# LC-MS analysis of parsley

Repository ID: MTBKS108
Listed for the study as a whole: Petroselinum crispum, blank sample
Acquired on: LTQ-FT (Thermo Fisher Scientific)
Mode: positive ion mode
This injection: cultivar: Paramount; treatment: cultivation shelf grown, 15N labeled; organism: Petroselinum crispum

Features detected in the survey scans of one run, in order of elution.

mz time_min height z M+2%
552.8977 73.44 8.1e4 - -
502.6363 73.44 5.7e4 - -
552.8893 73.51 4.4e4 - -
691.1399 73.54 4.3e4 - -
691.0884 73.61 3.6e4 - -
614.3047 73.64 4.3e4 - -
552.8772 73.64 3.7e4 - -
477.2738 73.66 7.1e4 1 -
615.4038 73.89 1.1e5 1 10
253.0858 74.16 9.9e4 - -
614.3481 74.95 3.7e4 - -
317.1018 75.11 1.1e5 1 -
645.2482 75.14 6.9e4 - -
614.3535 75.21 6.0e4 - -
691.1465 75.21 5.4e4 - -
552.9210 75.21 4.9e4 - -
253.0858 75.21 4.5e4 1 -
287.0866 75.23 6.2e4 - -
614.3612 75.23 5.7e4 - -
552.9288 75.23 5.4e4 - -
502.6634 75.23 3.4e4 - -
614.3396 75.26 8.2e4 - -
478.1078 75.26 5.7e4 2 -
600.1344 75.29 1.1e5 2 -
552.9022 75.29 7.4e4 - -
691.1297 75.29 7.0e4 - -
562.9539 75.29 6.3e4 - -
750.2058 75.29 5.3e4 - -
502.6423 75.29 4.5e4 - -
612.6457 75.29 4.5e4 - -
673.2191 75.29 4.2e4 - -
490.1333 75.29 4.0e4 2 -
748.6419 75.29 4.0e4 - -
562.0729 75.29 3.8e4 - -
593.1516 75.29 3.7e4 - -
677.0266 75.29 3.6e4 - -
735.1905 75.31 1.3e5 2 -
614.3315 75.31 8.3e4 - -
287.0869 75.31 7.4e4 1 -
843.0969 75.31 6.8e4 - -
